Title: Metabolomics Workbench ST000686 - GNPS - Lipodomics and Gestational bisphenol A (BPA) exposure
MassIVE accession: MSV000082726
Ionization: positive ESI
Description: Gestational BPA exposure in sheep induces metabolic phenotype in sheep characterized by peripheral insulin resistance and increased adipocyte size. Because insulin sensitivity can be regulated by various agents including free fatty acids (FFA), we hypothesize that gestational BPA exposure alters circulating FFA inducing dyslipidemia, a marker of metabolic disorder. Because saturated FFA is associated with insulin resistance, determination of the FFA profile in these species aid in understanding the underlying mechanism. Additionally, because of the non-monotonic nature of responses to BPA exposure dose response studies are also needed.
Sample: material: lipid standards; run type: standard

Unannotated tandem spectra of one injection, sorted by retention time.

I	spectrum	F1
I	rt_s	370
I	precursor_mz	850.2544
mass/charge,Rel. Int. (%)
223.0624,5
266.9981,4
281.0502,11
297.0817,4
341.0172,10
355.0697,47
371.1011,36
429.0885,18
445.1201,22
503.1073,6
519.1383,4
577.1254,3
815.2143,17
850.2531,100

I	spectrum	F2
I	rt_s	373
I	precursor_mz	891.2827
mass/charge,Rel. Int. (%)
59.0620,6
59.0722,1
311.9713,2
580.5222,1
614.5156,2
740.5853,1
755.5390,1
804.4803,2
831.4039,2
831.4963,9
831.5513,1
869.4639,1
874.0977,1
891.2786,100

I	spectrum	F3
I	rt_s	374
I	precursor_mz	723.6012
mass/charge,Rel. Int. (%)
124.9979,1
184.0722,9
510.5197,2
516.5092,1
534.5220,1
540.5318,15
662.3964,1
664.5240,30
723.5978,100

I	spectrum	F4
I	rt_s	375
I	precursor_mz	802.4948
mass/charge,Rel. Int. (%)
207.9953,1
223.9714,5
445.2011,16
463.2100,4
532.2351,20
579.5380,5
715.4571,46
717.5837,2
733.4713,1
742.5859,3
772.5216,2
773.0195,1
799.9240,1
802.4971,100

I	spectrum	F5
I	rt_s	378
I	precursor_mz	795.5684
mass/charge,Rel. Int. (%)
198.9739,3
262.0503,84
795.5688,100

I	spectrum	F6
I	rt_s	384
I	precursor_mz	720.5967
mass/charge,Rel. Int. (%)
184.0727,27
185.0758,12
186.0772,9
187.0804,1
702.5925,1
720.6017,100

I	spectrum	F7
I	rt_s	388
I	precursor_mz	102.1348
mass/charge,Rel. Int. (%)
58.0669,9
60.0464,100
60.0827,63
74.0971,5

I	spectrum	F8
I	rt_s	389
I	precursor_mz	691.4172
mass/charge,Rel. Int. (%)
301.1422,34
413.2666,100
463.3130,4
691.4179,33

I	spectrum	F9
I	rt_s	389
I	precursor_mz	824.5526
mass/charge,Rel. Int. (%)
554.2159,14
556.5075,10
680.5013,26
737.4451,3
739.5742,88
824.5510,100

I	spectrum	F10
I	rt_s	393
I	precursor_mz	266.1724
mass/charge,Rel. Int. (%)
121.0292,4
122.0315,5
149.0224,78
150.0257,92
164.9527,4
165.0055,5
192.0724,4
192.9603,3
206.0890,5
266.1718,100

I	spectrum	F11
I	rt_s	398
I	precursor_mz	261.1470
mass/charge,Rel. Int. (%)
98.9759,100
99.9788,29
116.9860,13
140.0011,42
140.9563,6
141.0031,36
158.9972,19
159.0319,37
159.9987,20
160.0354,28
200.0594,9
201.0202,9
201.0618,18
202.1423,9

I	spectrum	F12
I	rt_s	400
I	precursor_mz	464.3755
mass/charge,Rel. Int. (%)
74.0978,100
147.0652,6
171.1369,23
225.0405,6
326.9994,12
341.0224,8
342.0220,11
343.0193,16
429.0852,13
431.0873,27
447.1142,22
447.1273,5
447.2272,8
464.3737,96

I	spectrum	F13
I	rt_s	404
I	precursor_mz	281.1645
mass/charge,Rel. Int. (%)
121.0288,5
122.0325,5
149.0226,58
150.0259,86
151.0273,100
206.0890,6
207.0904,14
281.1669,17

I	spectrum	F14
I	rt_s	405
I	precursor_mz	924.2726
mass/charge,Rel. Int. (%)
223.0626,2
266.9983,2
281.0507,6
297.0820,2
341.0179,8
355.0697,30
359.0284,2
371.1013,28
429.0887,24
445.1205,18
503.1082,3
519.1396,3
889.2357,13
924.2729,100

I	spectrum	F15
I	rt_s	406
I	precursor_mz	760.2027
mass/charge,Rel. Int. (%)
223.0628,8
266.9982,6
281.0507,11
285.0100,2
297.0818,4
299.0605,3
341.0178,5
355.0700,49
371.1014,55
373.0798,2
429.0885,13
445.1192,9
447.0994,2
760.2018,100

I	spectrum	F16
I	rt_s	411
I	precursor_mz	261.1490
mass/charge,Rel. Int. (%)
98.9750,100
99.9802,22
140.0005,33
140.9590,8
141.0047,17
141.0383,12
158.9961,9
159.0317,22
159.9982,7
160.0363,19
177.0405,18
201.0284,8
219.0872,8
244.1728,6

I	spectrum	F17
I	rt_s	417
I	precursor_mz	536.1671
mass/charge,Rel. Int. (%)
147.0651,10
149.0446,5
221.0835,9
265.0161,4
281.0504,76
297.0818,3
299.0603,19
326.9633,9
341.0184,9
344.9778,5
415.0359,19
503.1049,28
519.1398,27
536.1650,100

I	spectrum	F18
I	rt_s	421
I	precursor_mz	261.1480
mass/charge,Rel. Int. (%)
98.9749,100
99.9777,29
116.9852,6
140.0002,28
141.0026,21
141.0386,6
158.9954,17
159.0308,28
159.9999,10
160.0352,21
177.0428,8
200.0571,7
201.0144,5
201.0614,14

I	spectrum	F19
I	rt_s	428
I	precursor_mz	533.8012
mass/charge,Rel. Int. (%)
252.2684,10
264.2690,100
282.2790,15
504.5154,4
516.5147,13

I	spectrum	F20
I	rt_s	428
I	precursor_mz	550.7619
mass/charge,Rel. Int. (%)
252.2616,14
264.2676,100
270.2777,3
282.2779,12
534.5256,9

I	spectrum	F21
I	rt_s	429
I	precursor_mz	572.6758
mass/charge,Rel. Int. (%)
264.2656,53
265.2731,54
334.2435,60
335.2480,30
383.3173,48
411.3463,100
512.5253,37
560.5393,78

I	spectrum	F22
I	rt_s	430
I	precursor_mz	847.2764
mass/charge,Rel. Int. (%)
264.2693,1
534.5254,1
547.4969,1
553.4993,2
562.5038,3
563.0065,2
571.5099,39
572.0109,17
847.2748,100

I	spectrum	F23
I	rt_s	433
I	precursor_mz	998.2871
mass/charge,Rel. Int. (%)
223.0628,2
266.9987,2
281.0507,6
297.0821,2
299.0611,1
341.0176,6
355.0699,22
371.1015,24
429.0889,17
445.1203,15
503.1082,8
519.1392,3
963.2548,11
998.2928,100

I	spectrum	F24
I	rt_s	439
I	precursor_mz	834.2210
mass/charge,Rel. Int. (%)
223.0633,4
266.9985,4
281.0505,8
297.0823,3
299.0609,2
341.0177,9
355.0697,32
371.1012,35
429.0888,16
445.1201,22
447.0997,2
503.1076,2
519.1390,2
834.2215,100

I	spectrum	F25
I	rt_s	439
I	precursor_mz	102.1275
mass/charge,Rel. Int. (%)
58.0675,8
60.0472,49
60.0834,37
72.0827,2
74.0988,3
102.1298,100

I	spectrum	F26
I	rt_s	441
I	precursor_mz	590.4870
mass/charge,Rel. Int. (%)
133.0798,2
281.2991,7
291.2347,7
573.4071,24
590.4911,100

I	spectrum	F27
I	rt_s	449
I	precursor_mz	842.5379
mass/charge,Rel. Int. (%)
579.5372,2
601.5179,5
725.5106,11
784.5850,52
842.5437,100

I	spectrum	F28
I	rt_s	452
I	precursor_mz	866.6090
mass/charge,Rel. Int. (%)
601.5165,8
725.5121,17
784.5850,100

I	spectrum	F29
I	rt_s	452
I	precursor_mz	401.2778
mass/charge,Rel. Int. (%)
86.0950,8
124.9989,10
181.0302,15
266.1530,5
309.2091,100
310.2080,34
310.2217,28
312.3032,5
327.2189,33
327.2365,10
341.0919,31
401.2797,43

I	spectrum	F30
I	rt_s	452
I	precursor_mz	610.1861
mass/charge,Rel. Int. (%)
147.0649,2
221.0838,11
266.9992,10
281.0510,10
285.0092,2
299.0623,2
355.0705,57
371.1016,3
400.9850,7
415.0370,5
489.0583,2
577.1301,3
610.1864,100

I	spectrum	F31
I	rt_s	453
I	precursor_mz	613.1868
mass/charge,Rel. Int. (%)
221.0840,3
222.0821,4
223.0811,2
268.9984,3
281.0501,2
282.0517,3
355.0717,7
356.0696,15
357.0697,15
358.0680,15
403.9864,3
418.0314,2
580.1285,3
613.1841,100

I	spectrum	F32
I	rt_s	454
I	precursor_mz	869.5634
mass/charge,Rel. Int. (%)
601.5158,5
725.5089,11
784.5839,70
869.5621,100

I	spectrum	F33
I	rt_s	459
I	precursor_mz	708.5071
mass/charge,Rel. Int. (%)
439.2036,4
495.2661,20
551.3306,24
607.3926,30
663.4545,60
708.5123,100

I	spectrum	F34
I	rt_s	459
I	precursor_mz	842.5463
mass/charge,Rel. Int. (%)
579.5359,3
601.5182,6
725.5098,12
784.5849,52
842.5429,100

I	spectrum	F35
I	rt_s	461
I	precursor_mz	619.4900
mass/charge,Rel. Int. (%)
447.3425,4
495.2745,2
525.8998,12
542.9026,2
542.9257,2
543.9242,1
559.9618,1
619.4872,100

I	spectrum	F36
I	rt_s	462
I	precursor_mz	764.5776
mass/charge,Rel. Int. (%)
102.1277,18
184.0722,87
185.0756,24
186.0766,10
579.5346,100
663.4544,5

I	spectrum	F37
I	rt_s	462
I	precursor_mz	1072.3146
mass/charge,Rel. Int. (%)
184.0741,1
221.0848,1
281.0506,4
341.0179,4
355.0692,18
371.0996,18
429.0885,11
445.1203,11
503.1080,4
519.1373,3
577.1237,2
1012.3391,1
1037.2712,11
1072.3085,100

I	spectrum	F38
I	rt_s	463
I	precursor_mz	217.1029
mass/charge,Rel. Int. (%)
54.9902,1
56.9935,1
74.9396,1
98.9743,16
111.0445,2
129.0693,1
147.0805,1
149.0606,2
155.0688,6
156.9781,1
157.0158,11
173.0812,4
175.1466,2
217.1044,100

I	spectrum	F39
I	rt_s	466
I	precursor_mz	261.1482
mass/charge,Rel. Int. (%)
98.9740,100
99.9774,23
139.9999,42
140.9587,13
141.0029,22
158.9988,10
159.0306,26
159.9994,12
160.0335,7
200.9692,7
201.0212,8
201.0573,19
201.0913,8
220.0518,12

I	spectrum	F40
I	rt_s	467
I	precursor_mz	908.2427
mass/charge,Rel. Int. (%)
281.0515,8
297.0809,3
299.0616,3
341.0178,8
355.0699,23
371.1012,29
429.0880,10
445.1203,17
503.1195,2
519.1390,4
521.1234,2
601.5110,3
784.5776,2
908.2410,100

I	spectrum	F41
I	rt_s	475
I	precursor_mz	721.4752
mass/charge,Rel. Int. (%)
59.0623,1
451.2188,6
579.5369,1
580.5383,17
721.4770,100

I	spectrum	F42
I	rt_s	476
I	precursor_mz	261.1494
mass/charge,Rel. Int. (%)
98.9757,100
99.9786,32
140.0019,39
140.9841,11
141.0032,15
158.9938,10
159.0332,22
160.0356,13
160.0470,6
169.0793,7
177.0423,13
200.9150,8
201.0611,34
202.9657,6

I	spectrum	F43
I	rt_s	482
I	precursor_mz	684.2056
mass/charge,Rel. Int. (%)
147.0643,2
207.0309,3
221.0833,6
225.0417,1
266.9980,3
281.0506,4
295.1027,2
341.0178,21
355.0697,16
359.0278,4
400.9839,3
429.0888,36
489.0556,1
684.2045,100

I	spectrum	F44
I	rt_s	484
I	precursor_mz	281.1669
mass/charge,Rel. Int. (%)
121.0277,5
123.0313,4
149.0220,54
150.0254,71
151.0271,100
206.0888,7
207.0901,12
281.1657,12

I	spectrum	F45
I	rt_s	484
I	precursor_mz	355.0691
mass/charge,Rel. Int. (%)
73.0472,17
165.0714,13
187.0022,8
199.0698,9
234.8997,47
252.9103,36
254.1900,12
266.9987,16
276.9039,10
277.9335,10
294.9209,54
312.8787,7
312.9361,17
355.0666,100

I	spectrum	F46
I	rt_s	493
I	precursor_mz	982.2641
mass/charge,Rel. Int. (%)
223.0620,1
266.9983,2
281.0504,5
297.0828,2
299.0615,2
341.0181,6
355.0699,21
359.0272,1
371.1015,24
429.0889,11
445.1200,15
503.1081,3
519.1401,4
982.2598,100

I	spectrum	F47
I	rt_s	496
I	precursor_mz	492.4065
mass/charge,Rel. Int. (%)
102.1276,100
251.0435,21
267.0391,5
307.1087,21
363.1711,50
410.4351,6
419.2330,43
419.2538,4
419.3488,7
432.8886,5
456.8271,7
474.8719,5
475.2962,62
492.4076,37

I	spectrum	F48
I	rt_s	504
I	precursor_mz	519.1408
mass/charge,Rel. Int. (%)
147.0654,14
149.0442,15
221.0839,5
281.0509,100
299.0614,27
326.9648,17
341.0178,18
399.0447,5
415.0360,36
417.3248,6
435.3266,6
458.8776,7
503.1084,54
519.1397,73

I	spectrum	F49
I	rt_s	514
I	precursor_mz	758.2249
mass/charge,Rel. Int. (%)
147.0645,2
207.0311,2
221.0832,5
281.0508,23
295.1027,1
299.0611,5
326.9658,2
341.0179,10
355.0695,9
359.0284,2
415.0370,8
429.0887,13
503.1078,19
758.2233,100

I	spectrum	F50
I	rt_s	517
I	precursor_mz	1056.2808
mass/charge,Rel. Int. (%)
223.0623,1
266.9993,1
281.0505,3
297.0822,1
299.0615,1
341.0179,4
355.0700,16
359.0291,1
371.1012,20
429.0890,9
445.1203,13
503.1082,2
519.1395,3
1056.2798,100

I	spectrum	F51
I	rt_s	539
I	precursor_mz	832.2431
mass/charge,Rel. Int. (%)
221.0834,6
266.9987,2
281.0509,11
295.1029,1
299.0614,2
341.0182,4
355.0706,34
400.9850,1
415.0374,4
429.0893,6
503.1081,6
577.1281,3
815.2174,1
832.2446,100

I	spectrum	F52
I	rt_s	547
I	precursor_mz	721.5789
mass/charge,Rel. Int. (%)
142.9465,1
347.2921,1
397.2753,12
451.2187,6
580.5386,3
719.1561,1
719.2477,1
721.5803,100

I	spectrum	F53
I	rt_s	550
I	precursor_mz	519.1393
mass/charge,Rel. Int. (%)
73.0476,5
147.0646,14
149.0447,7
221.0849,6
265.0184,6
281.0506,100
299.0618,24
326.9657,15
341.0177,14
415.0369,30
435.3364,3
477.3812,4
503.1087,37
519.1420,47

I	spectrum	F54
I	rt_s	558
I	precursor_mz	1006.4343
mass/charge,Rel. Int. (%)
337.2402,4
675.9363,2
677.1033,3
677.6138,77
678.1157,42
1006.4315,100

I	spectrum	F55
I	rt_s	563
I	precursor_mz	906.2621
mass/charge,Rel. Int. (%)
207.0318,1
221.0835,3
266.9999,1
281.0510,4
295.1029,2
299.0621,1
341.0182,5
355.0701,14
359.0282,1
415.0362,1
429.0898,20
503.1079,2
889.2350,1
906.2628,100

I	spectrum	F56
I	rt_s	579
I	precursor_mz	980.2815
mass/charge,Rel. Int. (%)
207.0318,1
221.0838,3
281.0512,7
295.1033,2
299.0617,2
341.0188,3
355.0705,9
359.0285,1
369.1226,1
415.0378,2
429.0897,13
503.1090,11
963.2554,2
980.2839,100

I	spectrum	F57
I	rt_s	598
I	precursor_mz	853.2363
mass/charge,Rel. Int. (%)
547.7686,4
548.7740,42
549.7798,25
550.7845,2
611.8821,2
612.8872,27
613.8922,12
793.5648,3
853.2366,100

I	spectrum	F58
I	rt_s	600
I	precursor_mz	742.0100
mass/charge,Rel. Int. (%)
576.8456,1
577.8527,28
659.9305,12
742.0094,100

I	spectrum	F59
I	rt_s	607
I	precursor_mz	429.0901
mass/charge,Rel. Int. (%)
73.0485,10
102.1288,5
147.0638,10
149.0445,7
281.0518,7
324.9848,14
327.9576,5
339.8555,5
341.0184,72
359.0310,14
368.8896,5
369.1235,6
371.1686,12
429.0887,100

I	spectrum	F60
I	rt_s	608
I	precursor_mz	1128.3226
mass/charge,Rel. Int. (%)
221.0836,3
281.0511,4
295.1027,2
299.0625,1
341.0183,2
355.0705,11
369.1237,1
415.0361,1
429.0893,12
503.1090,4
577.1276,1
651.1486,1
1111.2974,2
1128.3240,100
